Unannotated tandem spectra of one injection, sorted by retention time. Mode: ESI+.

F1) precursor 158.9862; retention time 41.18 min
mass/charge:
56.9656 58.9611 76.9334 90.9770 94.9439 97.9916 116.0019 117.9596 117.9975 118.9675 134.0124 135.9701 136.0079 158.9861
RelativeIntensity:
5 21 54 36 13 26 18 100 5 5 8 12 7 11

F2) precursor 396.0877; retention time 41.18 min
mass/charge:
62.9823 104.0085 104.9925 132.9870 144.0392 172.0351 216.0239 268.0778 286.0890 336.0656 396.0871
RelativeIntensity:
21 14 40 14 11 9 40 5 6 100 54

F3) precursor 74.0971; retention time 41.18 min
mass/charge:
56.0502 57.0342 57.0454 74.0969
RelativeIntensity:
44 16 5 100

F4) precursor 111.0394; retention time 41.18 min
mass/charge:
78.9994 88.0046 97.0098
RelativeIntensity:
18 100 18

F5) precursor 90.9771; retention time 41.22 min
mass/charge:
65.0391 73.0847
RelativeIntensity:
8 100

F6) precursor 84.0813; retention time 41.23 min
mass/charge:
55.0549 56.0501 57.0535 67.0548 84.0811
RelativeIntensity:
2 25 1 2 100

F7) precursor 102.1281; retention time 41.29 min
mass/charge:
56.9654 58.0656 61.0078 70.0130 79.0182 88.0234 102.1279
RelativeIntensity:
100 5 8 31 43 7 22

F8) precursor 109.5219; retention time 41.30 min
mass/charge:
69.0452 72.9375 77.9991 87.0043
RelativeIntensity:
5 4 53 100

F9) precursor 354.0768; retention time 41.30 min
mass/charge:
62.9823 64.9779 104.0084 104.9925 132.9871 146.0186 172.0344 216.0237 226.0680 244.0785 336.0650 354.0762
RelativeIntensity:
13 5 9 26 98 14 8 15 8 39 25 100

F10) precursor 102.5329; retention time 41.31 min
mass/charge:
56.9654 58.0658 59.0610 61.0078 70.0131 70.0806 79.0183 88.0235
RelativeIntensity:
100 7 12 9 25 5 38 9

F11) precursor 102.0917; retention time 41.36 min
mass/charge:
56.9654 60.0814 61.0080 69.8808 70.0131 79.0183 88.0233 102.0916
RelativeIntensity:
100 4 8 7 40 49 8 9

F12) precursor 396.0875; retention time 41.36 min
mass/charge:
62.9824 64.9780 104.0085 104.9924 132.9870 144.0392 172.0341 216.0239 286.0889 336.0654 396.0862
RelativeIntensity:
20 5 13 39 12 10 9 46 5 100 54

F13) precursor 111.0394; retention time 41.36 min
mass/charge:
78.9994 88.0046 97.0098
RelativeIntensity:
16 100 23

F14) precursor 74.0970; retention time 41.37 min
mass/charge:
56.0501 57.0341 57.0454 74.0969
RelativeIntensity:
40 17 4 100

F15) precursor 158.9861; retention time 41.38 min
mass/charge:
56.9654 58.9610 76.9334 90.9769 94.9438 97.9915 115.0468 116.0019 117.9595 117.9974 134.0124 135.9700 136.0079 158.9857
RelativeIntensity:
7 18 55 36 15 28 8 18 100 5 5 13 7 11

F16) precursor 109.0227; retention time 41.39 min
mass/charge:
65.9929 67.0548 68.0500 74.9979 77.0015 82.0655 86.0067 89.0084 98.0137 109.0225
RelativeIntensity:
11 16 8 18 56 23 100 17 26 8

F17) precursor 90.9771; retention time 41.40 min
mass/charge:
61.9110 65.0390 70.9557 72.8817 73.0847
RelativeIntensity:
7 14 26 6 100

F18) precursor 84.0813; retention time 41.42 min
mass/charge:
55.0549 56.0502 57.0535 67.0547 84.0811
RelativeIntensity:
2 25 2 2 100

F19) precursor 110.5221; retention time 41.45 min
mass/charge:
77.9992 78.9993 87.0044 88.0045 97.0097
RelativeIntensity:
26 13 48 100 17

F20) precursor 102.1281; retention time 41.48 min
mass/charge:
56.9654 60.0813 61.0079 70.0131 79.0183 88.0234 102.1279
RelativeIntensity:
100 5 10 32 42 7 23

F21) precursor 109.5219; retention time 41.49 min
mass/charge:
69.0452 77.9992 87.0044
RelativeIntensity:
6 53 100

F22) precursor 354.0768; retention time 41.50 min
mass/charge:
62.9823 64.9781 104.0086 104.9926 132.9871 144.0393 146.0187 172.0339 216.0240 226.0682 244.0785 336.0656 354.0762
RelativeIntensity:
14 4 10 27 98 5 13 7 14 9 36 25 100

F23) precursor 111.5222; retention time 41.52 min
mass/charge:
56.9654 78.9994 79.9972 88.0046 89.0023 95.0242 97.0098 98.0074
RelativeIntensity:
5 13 6 100 57 11 24 12

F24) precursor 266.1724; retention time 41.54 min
mass/charge:
56.9654 64.9779 68.0042 89.8605 97.0336 134.0323 196.9705 210.9712 266.1723
RelativeIntensity:
6 3 3 3 3 4 4 3 100

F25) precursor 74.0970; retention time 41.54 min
mass/charge:
56.0501 57.0341 57.0454 74.0969
RelativeIntensity:
43 16 5 100

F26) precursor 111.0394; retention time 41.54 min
mass/charge:
78.9994 88.0045 97.0097
RelativeIntensity:
16 100 20

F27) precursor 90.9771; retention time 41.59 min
mass/charge:
50.9145 58.0613 65.0392 71.9987 73.0847
RelativeIntensity:
8 8 11 7 100

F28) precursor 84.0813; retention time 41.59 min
mass/charge:
55.0549 56.0501 57.0535 67.0548 84.0811
RelativeIntensity:
2 26 2 2 100

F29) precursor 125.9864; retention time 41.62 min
mass/charge:
84.0447 84.9601 102.9704 125.9862
RelativeIntensity:
5 100 8 6

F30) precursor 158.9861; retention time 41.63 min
mass/charge:
58.9611 76.9334 90.9770 94.9438 97.9916 106.0414 115.0465 116.0020 117.9595 117.9974 134.0122 135.9701 136.0082 158.9859
RelativeIntensity:
19 52 30 14 25 4 5 16 100 4 6 12 6 12

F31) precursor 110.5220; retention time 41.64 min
mass/charge:
69.0452 77.9992 78.9993 87.0044 88.0045 97.0098
RelativeIntensity:
5 26 12 52 100 22

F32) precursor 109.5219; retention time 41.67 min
mass/charge:
69.0452 72.9374 77.9992 87.0044
RelativeIntensity:
4 4 49 100

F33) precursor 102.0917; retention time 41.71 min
mass/charge:
56.9654 61.0079 70.0131 74.0969 79.0183 88.0235 102.0917
RelativeIntensity:
100 6 45 5 50 9 11

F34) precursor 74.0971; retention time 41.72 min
mass/charge:
56.0502 57.0342 57.0454 74.0969
RelativeIntensity:
44 17 5 100

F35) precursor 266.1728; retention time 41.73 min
mass/charge:
56.9653 64.9782 71.8853 71.8888 243.0527 243.0910 266.1728
RelativeIntensity:
4 3 3 3 6 4 100

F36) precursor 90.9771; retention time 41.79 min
mass/charge:
56.9629 65.0394 70.9422 73.0847
RelativeIntensity:
6 7 27 100

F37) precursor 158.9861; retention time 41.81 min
mass/charge:
56.9654 58.9611 76.9334 90.9770 94.9438 97.9916 116.0020 117.9596 117.9977 134.0124 135.9700 136.0084 139.0179 158.9859
RelativeIntensity:
7 23 53 30 15 27 20 100 5 6 13 7 5 12

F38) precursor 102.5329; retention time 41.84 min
mass/charge:
56.9654 59.0611 60.0813 70.0131 79.0184 88.0235
RelativeIntensity:
100 13 9 36 42 7

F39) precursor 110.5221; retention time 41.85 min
mass/charge:
69.0452 77.9992 78.9994 87.0044 88.0046 97.0098
RelativeIntensity:
5 25 14 47 100 20

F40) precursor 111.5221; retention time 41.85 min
mass/charge:
78.9994 79.9970 88.0046 89.0023 95.0242 97.0098 98.0076
RelativeIntensity:
14 4 100 53 9 18 11

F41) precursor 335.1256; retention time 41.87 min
mass/charge:
62.9824 64.9779 121.0286 196.0308 213.9098 266.8987 276.9608 323.0648 335.1229
RelativeIntensity:
8 8 5 4 4 6 4 4 100

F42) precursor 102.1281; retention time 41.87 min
mass/charge:
56.9654 61.0079 70.0131 72.0812 74.0969 79.0183 88.0235 102.1280
RelativeIntensity:
100 9 43 4 6 46 8 27

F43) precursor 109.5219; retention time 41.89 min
mass/charge:
69.0453 72.9377 77.9992 87.0044 96.0096
RelativeIntensity:
6 4 53 100 5

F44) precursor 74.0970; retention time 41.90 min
mass/charge:
56.0502 57.0341 57.0453 74.0969
RelativeIntensity:
44 17 4 100

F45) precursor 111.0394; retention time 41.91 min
mass/charge:
78.9994 88.0046 97.0098
RelativeIntensity:
17 100 21

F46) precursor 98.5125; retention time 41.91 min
mass/charge:
56.0501 56.9654 57.0453 58.0294 58.0657 70.0656 81.0451 82.0656
RelativeIntensity:
20 100 16 10 8 17 15 10

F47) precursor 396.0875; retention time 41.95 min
mass/charge:
62.9823 104.0085 104.9925 132.9871 144.0390 172.0343 216.0240 336.0656 396.0865
RelativeIntensity:
17 11 35 14 13 8 39 100 53

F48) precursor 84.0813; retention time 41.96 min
mass/charge:
55.0549 56.0502 57.0535 67.0548 84.0812
RelativeIntensity:
2 23 1 2 100

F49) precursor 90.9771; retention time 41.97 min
mass/charge:
65.0391 73.0846
RelativeIntensity:
17 100

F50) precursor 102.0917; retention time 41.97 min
mass/charge:
56.9654 61.0079 70.0131 74.0968 79.0183 88.0234 102.0916
RelativeIntensity:
100 8 38 4 48 6 8

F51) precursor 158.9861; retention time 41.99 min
mass/charge:
56.9654 58.9611 76.9334 90.9769 94.9439 97.9915 115.0469 116.0020 117.9596 117.9969 134.0122 135.9700 136.0078 158.9858
RelativeIntensity:
5 20 57 29 13 24 5 17 100 4 6 12 5 10

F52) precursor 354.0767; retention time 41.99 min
mass/charge:
62.9824 64.9778 104.0084 104.9923 132.9871 146.0189 172.0347 216.0244 226.0686 244.0783 336.0656 354.0764
RelativeIntensity:
15 5 7 25 82 9 5 16 10 33 22 100

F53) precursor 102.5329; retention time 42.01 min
mass/charge:
56.9654 59.0610 60.0813 70.0130 79.0183
RelativeIntensity:
100 9 7 26 37

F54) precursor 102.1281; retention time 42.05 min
mass/charge:
56.9655 58.0658 61.0080 70.0131 74.0969 79.0183 88.0234 102.1280
RelativeIntensity:
100 4 9 43 4 52 9 21

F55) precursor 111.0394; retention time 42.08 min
mass/charge:
78.9994 88.0046 97.0098
RelativeIntensity:
17 100 22

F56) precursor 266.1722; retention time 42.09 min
mass/charge:
56.9653 71.0434 134.0324 136.0614 243.0529 243.0905 266.1716
RelativeIntensity:
10 2 5 3 3 3 100

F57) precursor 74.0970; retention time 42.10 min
mass/charge:
56.0502 57.0342 57.0454 74.0969
RelativeIntensity:
41 17 5 100

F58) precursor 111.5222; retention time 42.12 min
mass/charge:
56.9655 78.9994 79.9971 88.0046 89.0023 95.0244 97.0098 98.0076
RelativeIntensity:
5 13 8 100 61 11 23 11

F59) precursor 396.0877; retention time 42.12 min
mass/charge:
62.9823 104.0084 104.9926 132.9874 144.0394 172.0347 216.0241 286.0896 336.0655 396.0868
RelativeIntensity:
24 13 35 13 8 7 35 5 100 55

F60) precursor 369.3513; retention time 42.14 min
mass/charge:
67.0547 69.0703 81.0702 93.0703 95.0859 105.0700 109.1011 121.1009 133.1010 135.1170 147.1166 161.1323 175.1480 369.3493
RelativeIntensity:
21 18 45 23 39 19 39 18 21 19 49 47 19 100

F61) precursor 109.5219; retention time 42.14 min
mass/charge:
69.0453 72.9375 77.9992 87.0044
RelativeIntensity:
5 4 62 100

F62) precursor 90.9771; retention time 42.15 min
mass/charge:
65.0391 73.0845
RelativeIntensity:
10 100

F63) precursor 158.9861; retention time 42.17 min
mass/charge:
56.9655 58.9611 76.9334 90.9769 94.9439 97.9916 115.0468 116.0020 117.9596 117.9975 134.0124 135.9700 136.0082 158.9860
RelativeIntensity:
6 20 54 34 15 25 5 19 100 4 6 14 6 11

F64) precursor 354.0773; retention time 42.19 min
mass/charge:
62.9824 104.0086 104.9925 132.9871 146.0185 172.0347 216.0239 226.0692 244.0786 336.0648 354.0760
RelativeIntensity:
17 10 20 81 9 6 14 11 36 21 100

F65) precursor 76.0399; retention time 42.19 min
mass/charge:
58.0294 58.0658 59.0372 76.0398
RelativeIntensity:
16 100 89 95

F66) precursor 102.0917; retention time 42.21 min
mass/charge:
56.9655 60.0813 61.0079 70.0131 79.0183 88.0235 102.0917
RelativeIntensity:
100 5 8 43 47 10 8

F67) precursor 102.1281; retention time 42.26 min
mass/charge:
56.9655 58.0658 61.0077 70.0131 70.0381 79.0183 88.0236 102.1280
RelativeIntensity:
100 4 6 43 5 47 11 20

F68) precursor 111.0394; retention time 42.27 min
mass/charge:
78.9994 88.0046 97.0098
RelativeIntensity:
16 100 22

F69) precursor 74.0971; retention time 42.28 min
mass/charge:
56.0502 57.0342 57.0454 74.0969
RelativeIntensity:
45 17 4 100

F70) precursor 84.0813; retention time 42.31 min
mass/charge:
55.0549 56.0501 57.0535 67.0547 84.0811
RelativeIntensity:
2 25 2 2 100

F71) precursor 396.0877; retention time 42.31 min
mass/charge:
62.9824 104.0084 104.9924 132.9873 144.0394 172.0343 216.0239 286.0886 336.0656 396.0865
RelativeIntensity:
22 13 39 14 10 8 42 6 100 52

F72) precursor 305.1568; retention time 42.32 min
mass/charge:
56.9651 64.9780 90.9767 113.0595 114.0631 164.9188 168.9359 236.9212 305.1559
RelativeIntensity:
2 14 3 9 2 2 8 3 100

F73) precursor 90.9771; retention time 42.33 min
mass/charge:
65.0391 69.9714 71.0691 73.0846
RelativeIntensity:
24 34 6 100

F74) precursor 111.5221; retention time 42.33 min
mass/charge:
56.9655 70.0657 78.9994 79.9970 88.0046 89.0022 95.0242 97.0098 98.0075
RelativeIntensity:
5 5 15 10 100 68 11 22 17

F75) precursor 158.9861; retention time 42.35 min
mass/charge:
56.9654 58.9611 76.9334 90.9770 94.9439 97.9916 115.0470 116.0019 117.9596 117.9974 134.0126 135.9702 136.0081 158.9858
RelativeIntensity:
6 19 57 35 14 27 7 16 100 7 6 12 7 9

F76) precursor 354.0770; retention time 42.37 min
mass/charge:
62.9823 104.0084 104.9924 132.9871 146.0187 172.0346 216.0237 226.0677 244.0783 336.0658 354.0762
RelativeIntensity:
15 7 22 74 10 6 12 8 36 23 100

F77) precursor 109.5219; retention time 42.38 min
mass/charge:
69.0454 72.9376 77.9992 87.0044 96.0096
RelativeIntensity:
4 4 55 100 4

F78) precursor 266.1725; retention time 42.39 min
mass/charge:
56.9654 57.0707 64.9779 69.9029 79.0547 91.0105 136.0628 197.1352 243.0511 243.0902 245.0604 266.1718
RelativeIntensity:
10 3 5 17 3 2 3 3 4 5 3 100

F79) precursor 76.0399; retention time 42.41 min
mass/charge:
58.0293 58.0658 59.0372 76.0398
RelativeIntensity:
13 100 78 89

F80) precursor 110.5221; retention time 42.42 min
mass/charge:
69.0453 77.9992 78.9993 87.0044 88.0046 97.0098
RelativeIntensity:
5 27 14 50 100 22

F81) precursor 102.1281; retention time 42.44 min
mass/charge:
56.9654 58.0657 61.0078 70.0131 74.0968 79.0183 88.0234 102.1280
RelativeIntensity:
100 5 8 43 5 46 6 24

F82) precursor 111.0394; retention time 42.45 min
mass/charge:
78.9994 88.0046 97.0098
RelativeIntensity:
13 100 20

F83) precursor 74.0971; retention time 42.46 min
mass/charge:
56.0501 57.0342 57.0454 74.0969
RelativeIntensity:
42 17 5 100

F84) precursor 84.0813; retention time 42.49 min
mass/charge:
55.0550 56.0502 57.0535 67.0547 84.0812
RelativeIntensity:
2 24 1 2 100

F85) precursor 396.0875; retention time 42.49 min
mass/charge:
62.9824 64.9782 104.0086 104.9926 132.9870 144.0398 172.0342 216.0239 286.0897 314.0820 336.0655 396.0863
RelativeIntensity:
25 5 15 45 17 11 7 39 5 4 100 62

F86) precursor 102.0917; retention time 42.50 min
mass/charge:
56.9655 61.0078 70.0131 74.0968 79.0183 88.0235 102.0914
RelativeIntensity:
100 8 42 5 46 6 9

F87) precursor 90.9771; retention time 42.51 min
mass/charge:
50.0129 65.0391 73.0846
RelativeIntensity:
10 22 100

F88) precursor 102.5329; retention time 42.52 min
mass/charge:
56.9654 59.0609 60.0814 61.0079 70.0131 74.0968 79.0184 88.0235
RelativeIntensity:
100 11 4 9 32 4 37 5

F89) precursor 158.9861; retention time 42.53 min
mass/charge:
56.9654 58.9611 76.9334 90.9769 94.9438 97.9915 115.0469 116.0020 117.9595 117.9974 134.0123 135.9701 136.0081 158.9859
RelativeIntensity:
6 22 53 30 14 26 6 16 100 5 6 13 6 11

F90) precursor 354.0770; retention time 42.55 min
mass/charge:
62.9823 104.0085 104.9925 132.9871 146.0186 172.0343 216.0241 226.0689 244.0787 336.0648 354.0764
RelativeIntensity:
17 8 25 91 14 7 15 7 36 22 100

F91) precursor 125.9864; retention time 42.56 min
mass/charge:
84.9601 102.9706 109.0763 125.9862
RelativeIntensity:
100 7 6 8

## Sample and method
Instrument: Q Exactive Plus
Run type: blank
Study: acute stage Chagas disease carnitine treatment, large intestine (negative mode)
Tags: Chagas disease, acute stage, Trypanosoma cruzi, carnitine, benznidazole
MassIVE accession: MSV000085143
